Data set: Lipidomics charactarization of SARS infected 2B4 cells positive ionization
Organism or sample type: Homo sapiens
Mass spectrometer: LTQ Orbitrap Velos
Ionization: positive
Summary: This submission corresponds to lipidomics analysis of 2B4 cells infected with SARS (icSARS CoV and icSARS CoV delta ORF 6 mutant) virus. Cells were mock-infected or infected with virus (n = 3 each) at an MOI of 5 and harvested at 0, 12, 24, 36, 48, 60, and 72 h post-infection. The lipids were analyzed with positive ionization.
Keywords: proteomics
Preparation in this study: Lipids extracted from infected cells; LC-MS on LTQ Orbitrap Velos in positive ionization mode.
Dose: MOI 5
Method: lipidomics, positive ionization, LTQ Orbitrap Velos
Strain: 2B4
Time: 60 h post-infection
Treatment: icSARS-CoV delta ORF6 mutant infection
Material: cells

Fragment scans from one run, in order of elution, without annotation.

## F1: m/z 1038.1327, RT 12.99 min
mass_to_charge = np.array([957.1634,864.1122,800.1503,736.1910,632.0930,337.1205,293.0593,261.0895,233.0254,197.0700,185.0588,169.0645,168.0557,141.0696])
height = np.array([73,305,366,132,68,99,49,1000,790,307,355,85,67,119])

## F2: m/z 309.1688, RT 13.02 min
mass_to_charge = np.array([291.1594,281.1569,277.1703,273.2126,267.0997,265.1339,263.1697,253.0989,249.0577,241.1870,235.1045,233.2185,225.0847,221.0552])
height = np.array([1000,153,197,143,382,56,111,352,301,48,56,50,42,92])

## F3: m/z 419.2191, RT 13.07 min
mass_to_charge = np.array([402.9636,402.3061,401.2297,385.3014,384.2828,383.1888,373.2245,363.1573,349.2484,345.2172,325.1625,285.0976,135.0150,107.0255])
height = np.array([44,540,275,50,86,163,78,203,209,174,96,109,1000,93])

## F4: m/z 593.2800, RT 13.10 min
mass_to_charge = np.array([584.2365,577.1682,576.1564,575.2349,563.1583,558.2682,557.1682,547.3630,537.2253,533.2559,523.2418,493.3227,475.2782,265.1356])
height = np.array([138,108,422,1000,714,141,158,344,142,138,72,66,107,121])

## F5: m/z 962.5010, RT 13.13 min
mass_to_charge = np.array([945.3967,778.1376,777.3984,737.3351,493.2170,209.0913])
height = np.array([397,40,1000,26,974,54])

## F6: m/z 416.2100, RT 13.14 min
mass_to_charge = np.array([399.2538,398.2211,370.1767,296.0534,295.0568,280.0468,278.0415,277.0649,133.9982,133.0039,127.9323,126.9710,120.0315,119.0533])
height = np.array([32,126,55,271,149,43,71,40,34,55,36,88,633,1000])

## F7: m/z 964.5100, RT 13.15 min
mass_to_charge = np.array([964.5121,947.5284,946.6707,929.6061,911.4175,780.4905,779.5218,778.3920,777.4956,611.3964,495.2132,494.2592,493.3049,209.0377])
height = np.array([261,421,154,51,30,37,1000,314,102,36,287,492,192,33])

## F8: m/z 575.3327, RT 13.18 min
mass_to_charge = np.array([566.5714,558.2722,557.3161,545.2256,540.3610,539.2427,529.3958,519.2487,515.2860,477.2952,333.2173,321.2289,301.2249,299.1345])
height = np.array([39,278,309,169,103,64,97,66,83,47,109,68,102,1000])

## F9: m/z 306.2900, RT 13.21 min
mass_to_charge = np.array([306.2897,266.2733,258.2693,257.2664,181.1566,180.1049,145.8182,139.0271,122.0802])
height = np.array([1000,21,80,106,19,22,25,20,40])

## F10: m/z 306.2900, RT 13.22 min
mass_to_charge = np.array([288.2916,287.2402,258.2149,257.2168,256.2239,124.0637,123.0050,122.0551])
height = np.array([355,436,675,1000,195,94,137,259])

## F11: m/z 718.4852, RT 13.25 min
mass_to_charge = np.array([710.0363,701.4639,700.4790,692.6277,683.5039,674.0176,665.3235,658.4470,609.9717,577.5044,418.1953,401.2686,184.9020,183.9980])
height = np.array([182,530,105,43,53,155,36,48,61,527,47,39,40,1000])

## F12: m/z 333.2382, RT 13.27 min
mass_to_charge = np.array([316.1600,315.2036,314.3006,305.1703,303.2207,297.2307,291.1635,287.1934,277.1073,263.1498,251.1364,249.1879,233.1498,151.0738])
height = np.array([50,871,116,108,211,63,77,95,110,579,82,53,1000,53])

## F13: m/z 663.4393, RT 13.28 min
mass_to_charge = np.array([647.2325,646.4084,645.4879,607.3717,603.3868,551.3149])
height = np.array([21,1000,66,127,777,27])

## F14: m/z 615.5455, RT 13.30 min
mass_to_charge = np.array([615.5458,567.5238,479.2379,433.3421,356.2953,330.2798,329.2831,312.2691,304.2834,296.2747,294.2585,286.2727,256.2623,158.9633])
height = np.array([1000,6,34,14,13,128,28,9,17,8,6,34,26,11])

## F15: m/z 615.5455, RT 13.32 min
mass_to_charge = np.array([598.2783,597.2482,585.3416,555.3915,480.2316,479.2266,433.3280,356.2567,330.2835,313.2292,312.2285,304.2480,286.2310,256.2594])
height = np.array([334,131,56,79,181,1000,147,63,71,52,256,84,93,44])

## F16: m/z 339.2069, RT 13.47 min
mass_to_charge = np.array([321.1717,303.2102,295.1535,284.0838,283.1066,279.1487,277.1744,269.0842,265.1683,253.1729,239.0901])
height = np.array([203,81,215,22,1000,53,81,50,26,31,150])

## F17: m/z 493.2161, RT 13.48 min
mass_to_charge = np.array([493.2144,431.2004,317.8196,209.1165,189.9902,189.9799,185.0758,184.0724,173.0963,135.0797,97.9161])
height = np.array([40,33,43,156,31,29,61,192,77,1000,34])

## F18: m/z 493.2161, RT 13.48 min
mass_to_charge = np.array([484.4682,477.0049,476.1920,475.3003,471.8178,457.3228,437.2263,430.7448,419.1921,327.1612,325.1589,209.0927,184.0101,135.0153])
height = np.array([124,189,692,688,1000,198,151,248,132,161,379,276,266,292])

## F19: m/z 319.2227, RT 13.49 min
mass_to_charge = np.array([301.1714,291.2155,273.1800,263.1118,249.1361,221.1228])
height = np.array([132,117,34,39,1000,176])

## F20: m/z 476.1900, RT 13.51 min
mass_to_charge = np.array([459.2450,458.2607,441.3160,440.2030,438.2254,430.1568,420.2301,405.3063,371.1877,367.1918,353.1940,342.1749,335.2760,119.0613])
height = np.array([549,338,83,49,92,108,228,77,1000,343,403,61,50,67])

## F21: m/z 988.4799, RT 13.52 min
mass_to_charge = np.array([971.4956,970.3246,953.5413,928.6940,928.0102,911.6684,895.5081,803.3853,737.3743,569.3614,519.2089,493.2214,234.9946,209.0737])
height = np.array([1000,115,32,466,106,38,28,756,178,58,997,986,36,36])

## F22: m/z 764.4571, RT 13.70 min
mass_to_charge = np.array([747.4602,729.4301,728.7538,704.4863,687.4120,623.5170,613.1826,499.1088,403.2071,385.0305,271.0370,229.1072,184.0216,156.9701])
height = np.array([258,1000,109,136,50,76,24,60,30,117,483,43,25,223])

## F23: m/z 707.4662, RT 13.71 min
mass_to_charge = np.array([277.2151,233.1892,209.1179,191.1045,185.0762,184.0726,177.1114,175.0942,165.0903,147.0796,133.0853,131.0704,121.0645,103.0385])
height = np.array([287,139,34,24,155,1000,84,24,86,50,357,30,43,33])

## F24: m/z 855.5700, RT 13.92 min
mass_to_charge = np.array([839.1773,838.5408,837.5771,795.5754,794.6044,793.6003])
height = np.array([42,817,509,1000,154,31])

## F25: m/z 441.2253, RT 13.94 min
mass_to_charge = np.array([424.2985,423.2761,405.2732,403.2654,397.2661,395.2422,385.1870,381.2101,367.2083,321.1292,243.0544,145.0634,133.0083,119.0390])
height = np.array([134,274,51,42,87,45,48,100,132,528,176,87,80,1000])

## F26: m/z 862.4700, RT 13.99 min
mass_to_charge = np.array([845.4953,844.4849,827.4080,775.6109,677.5341])
height = np.array([65,70,1000,20,70])

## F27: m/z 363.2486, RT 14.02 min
mass_to_charge = np.array([345.1815,331.1960,307.1607,303.2038,293.1302,263.1203,233.1115])
height = np.array([69,145,23,1000,258,46,45])

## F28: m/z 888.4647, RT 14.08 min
mass_to_charge = np.array([871.3257,870.3461,777.3677,737.2516,703.3571,569.2977,493.2352,419.1633,285.0714,209.0122])
height = np.array([141,35,728,302,402,84,1000,95,20,27])

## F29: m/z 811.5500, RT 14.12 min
mass_to_charge = np.array([795.2184,794.5079,793.6019,752.2251,751.5229,750.6458,749.5932])
height = np.array([39,999,478,39,1000,173,34])

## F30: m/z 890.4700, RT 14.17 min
mass_to_charge = np.array([873.5188,872.4757,855.5111,779.4152,778.3779,739.3432,738.4148,705.4047,704.4332,571.3696,495.2725,494.2408,493.3378,420.2097])
height = np.array([272,124,164,1000,244,356,180,517,219,82,560,767,359,85])

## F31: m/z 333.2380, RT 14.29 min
mass_to_charge = np.array([316.1436,315.1818,314.2584,305.2143,303.2129,297.2505,291.2336,287.1627,277.1808,270.2606,263.1158,251.1263,249.2096,233.1671])
height = np.array([33,651,91,60,245,30,37,68,69,45,1000,44,36,142])

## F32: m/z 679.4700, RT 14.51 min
mass_to_charge = np.array([663.1238,662.4313,661.5464,619.4326,618.4818])
height = np.array([42,1000,211,245,37])

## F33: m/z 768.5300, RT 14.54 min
mass_to_charge = np.array([751.5215,750.6201,708.4844,707.5029,627.5421])
height = np.array([1000,39,114,29,160])

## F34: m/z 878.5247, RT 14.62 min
mass_to_charge = np.array([861.8063,861.1764,860.3898,843.4442,741.4901,613.4334,612.7773,571.4471,499.0593,457.3652,403.2709,385.2390,271.0370,229.0460])
height = np.array([57,70,81,1000,56,103,55,68,175,69,79,178,984,74])

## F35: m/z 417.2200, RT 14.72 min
mass_to_charge = np.array([399.2233,389.2364,371.2597,361.1216,347.1951,335.1817,319.1747,297.0838,296.0727,279.0488,126.9650,121.0459,120.0373,119.0432])
height = np.array([295,73,172,183,509,308,67,276,187,82,67,207,687,1000])

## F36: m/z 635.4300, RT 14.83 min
mass_to_charge = np.array([619.0530,618.3648,617.4679,575.3810,574.4076])
height = np.array([45,1000,531,220,44])

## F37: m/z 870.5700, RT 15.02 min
mass_to_charge = np.array([854.2488,853.3835,835.5273,810.6077,703.3566,496.0582,336.2916,335.3071,293.2836,292.2236,291.1777,279.0573,236.0483,235.0044])
height = np.array([58,1000,30,173,74,59,42,35,36,82,110,42,59,83])

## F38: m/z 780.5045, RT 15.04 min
mass_to_charge = np.array([763.5270,762.5583,720.5131,719.5464,637.3702,367.1905,335.2194,323.1223,317.2173,291.2019,279.1073,247.1552,235.0738,191.0610])
height = np.array([1000,47,630,41,50,28,96,48,26,166,70,45,159,30])

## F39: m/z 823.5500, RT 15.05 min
mass_to_charge = np.array([807.4933,806.5337,805.6768,763.5015,681.3633,335.2170,323.1006,291.1835,279.0832,247.1099,235.0383])
height = np.array([204,554,21,1000,21,54,20,102,36,28,88])

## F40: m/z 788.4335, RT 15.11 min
mass_to_charge = np.array([754.1553,753.4020,677.3593,659.3416,619.3146,603.5472,419.2112,393.2044,375.2056,184.0146])
height = np.array([31,1000,339,27,37,86,88,39,21,143])

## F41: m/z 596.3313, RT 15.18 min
mass_to_charge = np.array([184.8030,184.0149])
height = np.array([26,1000])

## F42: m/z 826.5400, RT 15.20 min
mass_to_charge = np.array([809.5073,808.5194,682.4000,627.5433,336.1970,335.1982,323.1269,292.1754,291.1778,279.0711,247.1587,236.0378,235.0332,191.0055])
height = np.array([709,1000,76,216,147,137,69,243,288,140,70,151,299,74])

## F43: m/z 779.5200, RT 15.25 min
mass_to_charge = np.array([763.5002,762.4857,719.5014,335.2279,291.2216,279.1441,235.0586])
height = np.array([151,724,1000,41,80,26,73])

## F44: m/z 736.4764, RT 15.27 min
mass_to_charge = np.array([719.4882,718.4174,676.4838,675.4966,593.3480,335.2072,323.1365,317.2010,299.1392,291.1864,279.0894,247.1591,235.0594,191.0290])
height = np.array([1000,25,466,35,73,92,29,23,21,174,58,40,121,24])

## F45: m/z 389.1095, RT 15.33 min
mass_to_charge = np.array([372.2503,371.2074,370.2673,361.2369,353.1787,352.2467,351.1840,343.2593,342.2338,333.0909,332.1707,329.1742,315.1974,297.1097])
height = np.array([204,1000,163,193,685,319,352,160,108,429,122,104,151,344])

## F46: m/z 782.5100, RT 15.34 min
mass_to_charge = np.array([765.4995,764.4631,723.5189,638.3654,336.2331,335.2103,293.1904,292.1859,291.1852,280.0760,279.0628,247.1687,236.0520,235.0766])
height = np.array([1000,823,285,95,198,161,99,343,337,88,150,96,165,340])

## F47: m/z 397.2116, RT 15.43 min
mass_to_charge = np.array([379.1948,369.2862,367.2597,361.2109,351.2602,341.1556,297.0899,271.0998,263.0867,247.0687,217.0752,199.0718,132.9979,119.0341])
height = np.array([375,49,86,147,73,63,1000,450,504,277,53,69,326,577])

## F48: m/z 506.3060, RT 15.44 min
mass_to_charge = np.array([489.3108,488.3516,487.3676,469.3308,408.2392,407.2212,325.0310,265.1320])
height = np.array([1000,101,29,25,38,77,37,78])

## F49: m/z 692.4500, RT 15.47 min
mass_to_charge = np.array([676.0729,675.4443,674.6927,632.4686,631.4631,549.2751,367.1450,335.2160,323.1318,291.1934,279.0861,247.1497,235.0543,191.0375])
height = np.array([40,1000,44,352,32,88,21,86,30,164,57,34,107,29])

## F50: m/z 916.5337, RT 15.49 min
mass_to_charge = np.array([899.4814,773.3776,415.0752,371.0829,343.1347,335.1856,327.0253,317.1747,299.0971,291.1543,289.2383,282.9969,247.1140,238.9702])
height = np.array([1000,99,66,85,82,259,168,88,67,506,88,531,133,104])

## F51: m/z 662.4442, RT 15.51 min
mass_to_charge = np.array([645.4020,618.4225,617.4190,573.3566,551.3049,550.3124,529.4302,491.2735,335.1911,291.1645,247.1602,235.0693,205.0314,177.0421])
height = np.array([132,82,1000,45,236,86,34,186,140,201,40,30,62,37])

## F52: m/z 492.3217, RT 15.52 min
mass_to_charge = np.array([483.8725,475.9097,475.2838,474.2931,457.2337,456.2801,455.3746,436.2860,422.2719,421.3079,419.1986,364.2358,363.2933])
height = np.array([74,73,1000,137,33,55,27,82,131,140,37,29,63])

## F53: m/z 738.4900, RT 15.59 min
mass_to_charge = np.array([721.4391,720.4399,595.3205,337.2729,336.1808,335.1993,293.1632,292.1570,291.1672,280.0753,279.0775,237.0473,236.0415,235.0391])
height = np.array([1000,157,99,69,109,95,108,203,201,54,81,57,117,199])

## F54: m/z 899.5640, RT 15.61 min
mass_to_charge = np.array([808.5498,792.5371,765.4621,764.5013,751.4301,748.5045,704.4779,660.4363,616.4155,572.4042,528.3621,484.3295,340.1625,296.1244])
height = np.array([638,243,188,261,182,1000,170,414,291,406,432,280,170,198])

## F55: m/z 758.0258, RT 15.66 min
mass_to_charge = np.array([741.0371,740.3847,739.4213,730.5577,727.5072,722.5291,712.5104,711.6053,698.6358,603.6356,503.1761,341.0815,339.9728,183.9820])
height = np.array([125,96,54,23,21,40,22,22,24,28,25,23,1000,345])

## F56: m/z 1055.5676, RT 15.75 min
mass_to_charge = np.array([554.2464,503.1182,502.2620,484.2934,413.2148,361.2109])
height = np.array([1000,22,643,21,488,302])

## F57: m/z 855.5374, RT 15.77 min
mass_to_charge = np.array([764.5217,748.5294,721.4304,720.4886,704.4871,616.4387,572.4196,528.3798,484.3310,471.2892,440.2877,384.2336,340.1861,296.1503])
height = np.array([565,212,237,205,1000,410,335,498,365,202,207,185,232,233])

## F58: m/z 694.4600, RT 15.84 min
mass_to_charge = np.array([677.4433,676.4716,551.2711,550.2863,337.2008,336.2076,335.1904,293.1758,292.1645,291.1663,279.0627,237.0375,236.0299,235.0392])
height = np.array([1000,64,124,57,72,100,78,124,173,174,69,63,105,152])

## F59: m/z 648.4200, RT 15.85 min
mass_to_charge = np.array([632.1173,631.4299,630.5732,588.4271,587.4416,505.2492,335.2371,323.1312,291.2068,279.0905,235.0739,191.0591])
height = np.array([37,1000,112,207,51,92,67,22,115,39,82,21])

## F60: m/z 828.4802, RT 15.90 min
mass_to_charge = np.array([811.4335,685.2888,629.5717,415.1656,371.0410,335.1949,327.0101,317.1890,291.1701,283.0240,247.1261,238.9733,235.0391,194.9478])
height = np.array([1000,235,78,77,80,345,207,104,651,633,153,134,93,128])

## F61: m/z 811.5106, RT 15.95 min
mass_to_charge = np.array([720.4755,704.4670,677.3981,660.4406,616.4145,572.4019,528.3502,515.3182,484.3256,471.2990,440.3168,384.2199,340.1764,296.1360])
height = np.array([585,239,259,1000,206,463,420,256,574,253,297,214,297,381])

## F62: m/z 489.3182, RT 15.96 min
mass_to_charge = np.array([489.3161,472.3721,471.2425,453.2292,443.2785,433.2068,427.6962,419.2896,415.1717,375.2454,265.1460,210.1405,209.0723,191.0280])
height = np.array([68,140,212,72,48,245,60,406,126,86,1000,32,162,50])

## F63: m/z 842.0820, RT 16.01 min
mass_to_charge = np.array([824.9949,731.4138,486.0058,468.0120,440.0049,339.9382])
height = np.array([414,22,40,1000,20,297])

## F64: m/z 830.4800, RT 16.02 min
mass_to_charge = np.array([814.5249,813.4622,812.4368,687.3376,335.2255,329.0358,317.2119,292.1494,291.1693,285.0381,283.0452,247.1367,241.0021,196.9923])
height = np.array([140,1000,408,212,298,191,112,170,687,480,171,174,107,107])

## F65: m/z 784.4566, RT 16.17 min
mass_to_charge = np.array([767.4138,641.2668,415.0977,371.0400,335.1826,327.0488,317.1761,291.1622,283.0097,255.0986,247.1187,238.9560,235.1407,194.9571])
height = np.array([1000,283,92,94,408,243,107,779,667,79,195,124,91,126])

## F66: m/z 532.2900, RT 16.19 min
mass_to_charge = np.array([486.3494,391.2614,390.2799,389.2869])
height = np.array([61,1000,543,257])

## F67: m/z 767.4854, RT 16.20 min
mass_to_charge = np.array([750.4647,676.4575,660.4752,633.3796,616.4360,572.4102,528.3831,515.3820,484.3448,471.3069,440.3112,384.2234,340.1926,296.1659])
height = np.array([220,528,225,252,1000,231,540,214,445,380,510,243,321,453])

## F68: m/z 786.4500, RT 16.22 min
mass_to_charge = np.array([769.4012,768.4796,643.2723,642.2983,336.2129,335.1907,329.0623,292.1862,291.1815,285.0213,284.0388,283.0213,247.1287,184.0148])
height = np.array([1000,613,270,120,106,429,170,209,755,553,150,277,201,239])

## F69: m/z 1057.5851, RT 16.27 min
mass_to_charge = np.array([530.2549,529.3214,528.2800,510.3318,389.2184,388.3098,387.2455])
height = np.array([356,62,1000,24,133,23,539])

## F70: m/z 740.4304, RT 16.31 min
mass_to_charge = np.array([723.3912,599.4900,597.2567,415.1459,371.0487,335.1840,327.0132,317.1736,291.1605,283.0206,247.1452,238.9970,194.9626,150.9258])
height = np.array([1000,86,414,83,84,343,199,81,695,577,154,119,120,123])

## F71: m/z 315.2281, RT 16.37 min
mass_to_charge = np.array([297.1764,269.1943,245.1285,227.0987,209.0729,195.0540,193.0807,187.0642,177.0659,165.0491,133.0318,121.0224,117.0308,89.0604])
height = np.array([364,72,230,85,466,80,169,155,105,316,281,93,1000,81])

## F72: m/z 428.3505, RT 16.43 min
mass_to_charge = np.array([411.2242,410.2925,397.2630,393.2691,392.2616,382.2285,372.2075,355.0346,341.0273,318.8730,309.2734,298.9975,271.1712,242.9930])
height = np.array([307,300,111,46,41,287,44,1000,127,34,35,749,40,119])

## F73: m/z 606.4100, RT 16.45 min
mass_to_charge = np.array([589.3714,588.3654,463.2058,462.1894,337.2100,336.2073,335.1845,293.1879,292.1781,291.1651,279.0736,237.0493,236.0334,235.0363])
height = np.array([1000,125,325,203,104,105,83,129,161,140,55,73,113,161])

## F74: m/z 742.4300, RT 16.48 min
mass_to_charge = np.array([725.3937,599.2363,373.0986,335.1761,329.0285,317.2043,292.2160,291.1646,285.0219,283.0132,247.1514,241.0034,197.0062,152.9317])
height = np.array([1000,327,89,320,163,66,78,615,430,73,141,83,89,138])

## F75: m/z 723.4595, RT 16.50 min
mass_to_charge = np.array([706.4759,660.4351,632.4521,589.3695,572.4427,528.3832,515.3681,484.3654,471.3413,440.3337,428.2703,427.3223,340.1954,296.1696])
height = np.array([260,215,462,250,1000,223,326,522,376,432,202,245,439,534])

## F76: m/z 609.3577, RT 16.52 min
mass_to_charge = np.array([609.3568,534.3448,533.3424,523.2476,483.2178,184.0729])
height = np.array([1000,11,27,9,6,8])

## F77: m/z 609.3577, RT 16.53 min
mass_to_charge = np.array([600.7547,592.2898,591.2915,579.2965,577.0353,573.3900,563.2281,553.3308,552.4698,549.4056,502.9347,365.1858,355.0555,353.2167])
height = np.array([142,644,532,145,86,113,187,691,137,96,112,97,1000,98])

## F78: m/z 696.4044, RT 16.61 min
mass_to_charge = np.array([679.3983,553.2391,371.0655,335.2062,327.0647,317.2041,291.1855,283.0392,255.1013,247.1628,238.9949,209.0612,195.0086,150.9381])
height = np.array([1000,678,101,396,196,71,694,561,69,134,111,100,129,291])

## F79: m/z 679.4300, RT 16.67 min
mass_to_charge = np.array([662.4399,616.3564,588.4125,572.4496,531.2966,528.3724,515.3092,471.3250,440.2932,427.2879,384.2371,340.1902,296.1397,239.0977])
height = np.array([1000,194,346,170,419,891,318,344,509,282,212,284,555,204])

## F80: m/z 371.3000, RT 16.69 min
mass_to_charge = np.array([355.0443,354.2378,353.3976,315.1455,228.0863,227.0810])
height = np.array([88,1000,141,48,441,361])

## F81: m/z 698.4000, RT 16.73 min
mass_to_charge = np.array([291.2305,247.2045,197.0382,165.0902,163.1111,153.0462,153.0119,152.0182,151.0149,149.0956,147.0797,133.0856,121.0642,109.0223])
height = np.array([197,291,49,117,34,40,1000,61,197,33,126,34,250,54])

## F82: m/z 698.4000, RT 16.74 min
mass_to_charge = np.array([681.3976,555.2526,335.2466,329.1203,317.2107,291.2308,285.0754,283.0952,247.1764,241.0374,235.1326,197.0413,165.0766,152.9599])
height = np.array([1000,497,290,143,71,524,395,62,112,95,65,66,58,233])

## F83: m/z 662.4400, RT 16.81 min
mass_to_charge = np.array([646.4281,645.4507,644.5610,607.3983,519.2897,505.2945,335.2502,305.2078,293.1306,291.1983,279.1337,249.1065,247.1909,235.1115])
height = np.array([92,1000,80,125,235,94,239,148,100,427,92,262,76,144])

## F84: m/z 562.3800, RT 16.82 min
mass_to_charge = np.array([545.3453,544.4584,419.1905,418.1995,417.1811,365.1591,337.2282,336.2054,293.2015,292.1867,291.1748,237.0631,236.0584,235.0444])
height = np.array([1000,72,554,298,75,92,72,45,115,109,87,61,91,92])

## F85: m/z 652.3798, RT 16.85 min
mass_to_charge = np.array([635.3719,634.4115,597.3794,509.2325,335.2105,327.0420,291.2055,283.0533,259.1433,247.1773,233.1145,209.0509,184.0219,150.9748])
height = np.array([800,133,186,1000,346,229,477,453,121,98,115,165,102,386])

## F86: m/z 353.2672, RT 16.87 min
mass_to_charge = np.array([336.2739,335.2263,325.1838,317.2217,315.2198,309.2059,307.1933,297.1387,295.1753,291.2053,283.1381,279.3310,227.0891,133.0265])
height = np.array([84,514,91,80,256,92,119,606,46,240,51,44,1000,62])

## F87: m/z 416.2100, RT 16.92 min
mass_to_charge = np.array([399.2719,398.2408,397.2285,296.0788,295.0891,280.0833,278.0893,277.0526,133.9948,132.9953,127.9596,126.9757,120.0490,119.0556])
height = np.array([62,80,35,239,176,36,69,55,35,53,33,89,585,1000])

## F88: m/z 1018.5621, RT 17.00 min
mass_to_charge = np.array([1001.6076,1000.7452,983.6505,972.5005,933.6072,916.5148,833.4709,793.5007,777.4330,697.6135,686.2903,549.3543,493.3441,265.1268])
height = np.array([1000,387,186,119,225,116,980,257,901,171,160,310,326,114])

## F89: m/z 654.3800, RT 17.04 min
mass_to_charge = np.array([637.3749,636.4208,598.3864,597.3658,518.3522,511.2396,510.2432,335.2445,292.2192,291.2151,285.0569,233.1150,153.0062,150.9667])
height = np.array([1000,576,287,386,231,997,417,430,209,629,436,223,327,213])

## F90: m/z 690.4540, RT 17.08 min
mass_to_charge = np.array([673.3332,672.2355,660.3809,655.3956,654.1896,644.3345,634.2363,617.3922,587.5276,549.4553,505.3453,447.3016,305.1828,184.0495])
height = np.array([750,1000,173,352,231,120,213,152,624,171,197,137,204,282])

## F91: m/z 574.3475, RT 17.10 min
mass_to_charge = np.array([557.3450,556.3101,539.3914,529.3589,528.3275,485.3299,431.1985,403.1713,359.1656,335.1964,291.1653,184.0009])
height = np.array([375,74,79,82,29,897,53,21,22,24,45,1000])
